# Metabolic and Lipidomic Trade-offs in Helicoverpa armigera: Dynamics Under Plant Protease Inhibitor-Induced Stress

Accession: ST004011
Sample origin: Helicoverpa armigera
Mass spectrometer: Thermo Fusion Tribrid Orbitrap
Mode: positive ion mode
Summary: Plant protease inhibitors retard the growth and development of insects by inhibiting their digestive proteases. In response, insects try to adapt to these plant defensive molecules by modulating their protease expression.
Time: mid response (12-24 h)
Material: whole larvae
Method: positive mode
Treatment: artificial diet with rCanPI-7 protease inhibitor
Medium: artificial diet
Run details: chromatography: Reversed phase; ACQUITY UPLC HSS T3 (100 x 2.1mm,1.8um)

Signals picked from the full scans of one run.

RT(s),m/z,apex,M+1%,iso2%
314,624.443,9.9e4,41,-
314,535.300,7.6e4,-,-
314,524.344,7.5e4,-,-
314,669.354,6.7e4,-,-
316,596.412,1.3e6,31,7
316,496.418,6.7e5,30,6
316,454.386,6.3e5,28,4
316,498.361,3.6e5,58,-
316,978.689,1.3e5,49,-
316,386.360,1.1e5,-,-
316,503.253,6.2e4,-,-
318,934.662,3.5e5,51,16
318,597.405,3.2e5,77,-
318,428.313,1.3e5,29,-
318,374.360,1.2e5,28,-
319,476.348,3.5e5,49,-
321,541.364,1.1e6,35,4
321,531.366,7.1e5,63,-
321,411.301,4.8e5,26,-
321,472.433,1.1e5,28,-
321,555.395,1.0e5,59,-
321,586.422,9.8e4,36,-
323,890.636,7.0e5,44,14
323,452.392,4.8e5,25,-
323,579.319,2.0e5,30,-
323,588.386,1.7e5,38,-
323,676.451,7.7e4,56,-
323,340.355,6.6e4,-,-
323,687.478,6.4e4,-,-
325,509.353,7.1e5,53,-
325,575.392,6.1e5,62,-
325,533.381,2.2e5,55,-
325,1132.750,1.3e5,53,-
325,472.397,1.3e5,-,-
325,335.253,1.1e5,-,-
325,508.337,8.5e4,-,-
327,846.610,9.1e5,47,13
327,654.396,1.1e5,48,-
327,581.284,8.1e4,38,-
327,566.885,7.1e4,-,-
327,616.381,7.0e4,46,-
327,402.098,6.1e4,-,-
329,754.527,9.8e5,42,10
329,565.310,7.6e5,36,8
329,553.379,7.3e5,67,-
329,956.646,7.3e5,57,16
329,572.355,3.7e5,30,-
329,487.340,3.1e5,53,-
329,511.368,2.7e5,56,-
329,1088.724,2.1e5,67,20
329,419.274,1.9e5,23,-
329,408.366,1.7e5,22,-
329,391.339,1.1e5,24,-
329,555.329,6.9e4,-,-
331,802.584,9.5e5,41,12
331,455.310,1.4e5,40,-
331,681.394,1.2e5,43,-
331,643.289,6.4e4,-,-
333,912.620,9.0e5,53,17
333,710.501,4.6e5,39,11
333,376.316,3.2e5,20,-
333,442.386,2.8e5,29,-
333,489.355,2.4e5,58,-
333,960.678,2.2e5,54,18
333,621.307,2.2e5,37,-
333,721.425,6.2e4,-,-
335,683.539,4.6e5,39,-
335,354.334,4.0e5,28,-
335,336.324,2.4e5,26,-
335,483.221,2.1e5,-,-
335,415.234,1.8e5,24,-
335,369.238,1.4e5,-,-
335,818.543,9.7e4,81,-
335,551.208,8.9e4,-,-
335,716.470,8.8e4,53,-
335,676.437,6.8e4,-,-
337,868.594,8.5e5,50,16
337,758.558,8.1e5,39,-
337,916.652,3.7e5,57,16
337,1044.698,3.7e5,56,21
337,745.510,1.1e5,47,-
337,450.389,1.0e5,-,-
337,505.203,7.5e4,-,-
337,284.868,6.8e4,-,-
338,709.555,3.3e5,40,-
338,331.282,2.3e5,24,-
338,666.475,1.7e5,40,-
338,806.549,8.6e4,-,-
338,593.475,7.7e4,47,-
338,468.366,6.9e4,-,-
340,313.272,7.4e5,22,-
340,824.568,6.8e5,46,12
340,714.532,5.5e5,44,-
340,394.329,4.3e5,27,-
342,1000.672,5.5e5,53,23
342,295.261,4.7e5,18,-
342,872.626,4.5e5,50,16
342,263.235,3.0e5,21,-
342,281.246,1.6e5,21,-
342,299.256,1.4e5,-,-
342,357.298,1.2e5,-,-
342,796.529,1.2e5,91,-
342,386.324,1.1e5,-,-
342,355.261,7.3e4,-,-
342,341.303,6.1e4,-,-
342,245.225,6.0e4,-,-
344,560.428,1.4e6,39,8
344,662.365,5.7e5,39,-
344,780.543,4.4e5,41,-
344,225.147,2.2e5,-,-
344,425.339,1.7e5,35,-
344,373.308,1.2e5,-,-
344,554.438,1.0e5,48,-
344,546.412,1.0e5,-,-
344,645.338,7.7e4,-,-
344,358.329,7.1e4,-,-
344,231.209,6.5e4,-,-
344,357.276,6.1e4,-,-
346,828.600,4.1e5,48,12
346,670.506,3.8e5,45,-
346,752.504,2.3e5,93,-
346,774.517,2.1e5,82,-
346,525.318,1.7e5,41,-
346,445.365,1.1e5,-,-
346,419.328,1.0e5,-,-
346,353.339,6.0e4,-,-
348,467.276,4.0e5,32,-
348,812.539,3.8e5,-,-
348,319.188,2.7e5,-,-
348,1004.704,1.1e5,68,-
350,784.574,4.1e5,43,-
350,553.326,3.2e5,39,-
350,421.251,3.2e5,18,-
350,559.407,2.8e5,28,-
350,489.258,2.6e5,31,-
350,559.334,2.4e5,43,-
350,723.548,2.0e5,46,-
350,736.517,1.5e5,54,-
350,416.311,1.1e5,-,-
350,834.581,9.3e4,59,-
350,685.461,9.2e4,-,-
350,347.313,9.1e4,-,-
350,667.321,7.8e4,-,-
350,438.293,7.1e4,-,-
350,961.601,6.7e4,-,-
350,643.415,6.5e4,-,-
350,296.228,6.2e4,-,-
350,364.340,6.1e4,-,-
352,549.315,1.2e6,34,-
352,645.430,8.9e5,41,6
352,629.435,8.7e5,43,-
352,565.290,3.4e5,30,-
352,626.481,3.1e5,35,-
352,571.371,3.0e5,-,-
352,546.350,2.8e5,38,-
352,730.992,2.2e5,-,-
352,745.530,2.0e5,48,-
352,633.467,1.5e5,51,-
352,834.521,1.5e5,46,-
352,441.250,1.2e5,-,-
352,915.518,1.1e5,68,-
352,542.319,1.0e5,-,-
352,735.570,8.4e4,63,-
352,455.166,7.3e4,-,-
352,719.516,6.8e4,-,-
352,854.548,6.4e4,-,-
352,369.295,6.4e4,-,-
352,852.532,6.1e4,-,-
352,333.165,5.9e4,-,-
353,591.360,2.6e5,-,-
353,1023.757,1.9e5,79,-
353,910.563,1.9e5,58,-
353,960.678,1.8e5,74,-
353,541.344,1.6e5,56,-
353,667.412,1.4e5,-,-
353,1190.304,1.2e5,-,-
353,559.444,1.2e5,-,-
353,395.253,1.2e5,-,-
353,423.341,1.1e5,-,-
353,661.404,1.1e5,-,-
353,1190.641,9.9e4,-,-
353,423.375,8.7e4,-,-
353,308.293,6.8e4,-,-
353,692.491,6.4e4,-,-
353,623.449,6.3e4,-,-
355,641.478,9.9e5,20,-
355,483.380,6.5e5,36,-
355,543.329,6.4e5,45,-
355,273.219,6.4e5,22,-
355,447.267,4.6e5,25,-
355,325.287,2.9e5,29,-
355,257.225,2.7e5,20,-
355,708.979,2.5e5,50,-
355,740.548,2.2e5,46,-
355,337.287,2.1e5,29,50
355,271.240,2.0e5,25,-
355,341.282,1.9e5,29,-
355,395.365,1.9e5,33,-
355,269.225,1.9e5,-,-
355,283.240,1.9e5,-,-
355,465.370,1.7e5,44,-
355,589.443,1.7e5,36,-
355,255.209,1.6e5,-,-
355,393.349,1.5e5,32,-
355,411.360,1.4e5,-,-
355,323.271,1.3e5,-,-
355,365.318,1.1e5,39,-
355,281.225,1.1e5,-,-
355,367.297,1.1e5,-,-
355,327.302,1.0e5,-,-
355,341.318,1.0e5,-,-
355,287.235,1.0e5,-,-
355,311.271,9.8e4,-,-
355,229.194,9.6e4,-,-
355,327.266,9.6e4,-,-
355,309.256,9.5e4,-,-
355,349.287,9.5e4,-,-
355,301.251,9.3e4,-,-
355,275.235,9.2e4,-,-
355,299.235,9.2e4,-,-
355,329.282,8.4e4,-,-
355,379.333,8.3e4,-,-
355,606.469,7.9e4,-,-
355,285.219,7.8e4,-,-
355,267.209,7.4e4,-,-
355,353.318,7.3e4,-,-
355,1184.302,7.2e4,179,-
355,243.209,6.8e4,-,-
355,339.302,6.6e4,-,-
355,259.204,6.4e4,-,-
355,684.407,6.1e4,-,-
357,546.448,1.2e6,40,7
357,466.326,8.7e5,25,-
357,395.240,4.3e5,26,-
357,582.454,2.1e5,32,-
357,355.297,1.7e5,31,-
357,295.240,1.3e5,-,-
357,1189.968,1.3e5,77,-
357,560.355,1.3e5,-,-
357,423.343,1.2e5,-,-
357,297.256,1.1e5,-,-
357,417.306,1.1e5,-,-
357,313.251,9.5e4,-,-
357,395.324,9.4e4,-,-
357,743.515,9.3e4,-,-
357,532.433,9.2e4,-,-
357,510.290,8.1e4,-,-
357,680.506,7.6e4,-,-
357,560.439,6.0e4,-,-
359,295.225,2.8e5,-,-
359,488.308,1.6e5,-,-
359,682.439,1.2e5,62,-
359,607.453,1.2e5,42,-
359,833.569,1.1e5,-,-
359,572.375,1.0e5,-,-
359,311.183,9.1e4,-,-
359,1049.699,7.8e4,90,-
359,652.421,7.3e4,-,-
359,367.355,7.1e4,-,-
359,585.386,7.1e4,-,-
359,722.536,7.1e4,-,-
359,551.322,6.9e4,-,-
359,393.225,6.2e4,-,-
359,298.272,6.0e4,-,-
359,377.230,6.0e4,-,-
361,572.391,4.9e5,36,7
361,708.478,3.2e5,39,-
361,916.652,2.5e5,-,-
361,685.511,1.6e5,52,-
361,379.246,1.3e5,-,-
361,696.522,1.3e5,-,-
361,648.386,8.1e4,-,-
361,921.484,6.1e4,-,-
363,686.465,3.5e5,74,-
363,538.428,1.9e5,29,-
363,586.371,9.1e4,-,-
363,870.601,6.4e4,-,-
363,725.504,6.2e4,-,-
365,562.480,5.4e5,40,-
365,626.497,1.9e5,59,-
365,1008.654,1.6e5,56,-
365,424.280,1.2e5,-,-
365,430.361,1.1e5,-,-
365,490.324,7.7e4,-,-
365,266.171,6.8e4,-,-
367,408.306,7.1e5,26,-
367,664.452,4.4e5,53,-
367,468.342,2.8e5,29,-
367,701.506,1.1e5,-,-
367,828.534,1.1e5,-,-
367,652.495,1.0e5,-,-
367,1030.635,9.5e4,-,-
367,873.550,9.3e4,-,-
368,730.489,3.2e5,55,-
368,872.626,2.3e5,-,-
368,631.452,2.1e5,42,-
368,651.417,1.6e5,-,-
368,494.402,1.6e5,-,-
368,668.506,1.1e5,40,-
368,735.440,1.1e5,59,-
368,872.548,9.8e4,-,-
368,510.389,9.7e4,-,-
368,342.298,7.8e4,-,-
368,628.511,7.0e4,-,-
368,607.418,6.3e4,68,-
370,538.384,1.4e5,31,-
370,492.342,6.7e4,-,-
372,642.439,2.8e5,74,-
372,652.511,1.4e5,48,-
372,608.470,6.7e4,-,-
374,721.532,1.6e5,-,-
374,790.556,1.1e5,46,-
374,450.376,1.1e5,27,-
376,620.426,2.0e5,69,-
376,828.600,1.4e5,-,-
376,685.331,6.0e4,-,-
380,372.345,1.8e5,25,-
380,394.327,1.4e5,-,-
380,409.413,1.1e5,30,-
381,836.537,3.0e5,41,-
381,411.306,8.2e4,-,-
381,633.434,8.0e4,34,-
383,516.402,8.0e5,36,7
383,539.346,7.8e5,-,-
383,421.344,5.9e5,32,-
383,439.354,2.7e5,32,-
383,517.364,1.9e5,29,-
383,387.302,8.4e4,-,-
383,310.308,7.2e4,-,-
385,521.357,9.7e5,31,-
385,544.433,4.9e5,31,-
385,598.413,2.2e5,55,-
385,537.331,1.6e5,39,-
385,543.412,1.3e5,40,-
385,362.924,8.8e4,-,-
387,409.290,2.0e5,22,-
387,518.312,1.1e5,29,-
389,431.382,2.6e5,27,-
389,531.348,1.9e5,-,-
389,611.420,1.7e5,72,-
389,430.361,1.3e5,26,-
389,424.280,1.0e5,33,-
389,367.280,7.0e4,-,-
389,633.935,6.2e4,43,-
389,362.301,6.2e4,-,-
389,898.597,6.0e4,87,-
390,576.400,2.5e5,81,-
390,381.167,1.5e5,-,-
392,589.407,3.2e5,63,-
392,430.911,1.6e5,-,-
392,420.882,8.2e4,-,-
392,1090.740,7.9e4,58,-
394,530.344,6.0e5,-,-
394,554.387,3.9e5,69,-
394,830.550,2.9e5,50,-
394,537.388,2.6e5,36,-
394,876.584,1.2e5,107,-
394,560.464,1.1e5,44,-
396,543.379,5.8e5,30,-
396,572.391,4.0e5,36,-
396,413.317,2.5e5,29,-
396,1046.714,2.0e5,53,20
396,581.335,1.8e5,36,-
396,529.324,1.4e5,-,-
396,523.243,1.2e5,32,-
396,634.872,6.3e4,-,-
398,549.315,6.1e5,38,7
398,532.374,5.9e5,54,-
398,567.394,4.4e5,62,-
398,328.319,2.1e5,19,-
398,854.571,2.0e5,85,-
398,565.290,1.5e5,46,-
398,325.308,8.8e4,-,-
398,498.898,8.6e4,-,-
400,571.371,1.3e5,34,-
400,1116.756,9.1e4,57,24
400,226.950,7.9e4,-,-
400,1160.781,6.6e4,74,-
401,510.361,6.0e5,50,-
401,832.558,3.9e5,83,-
401,1002.688,3.6e5,59,18
401,566.885,1.0e5,-,-
401,424.894,7.6e4,-,-
403,512.376,8.1e4,79,-
405,958.662,6.1e5,57,17
405,810.545,5.6e5,76,-
405,545.382,4.6e5,64,-
405,488.348,2.4e5,58,-
405,428.382,7.4e4,-,-
407,490.363,1.0e5,58,-
407,579.267,1.0e5,34,-
407,429.402,9.2e4,34,-
407,512.283,6.3e4,-,-
409,914.636,7.8e5,54,17
409,788.532,7.5e5,88,-
409,647.254,1.3e5,32,-
409,962.694,8.6e4,54,-
411,836.537,8.2e5,50,-
411,1028.703,4.0e5,51,19
411,1072.730,2.3e5,63,24
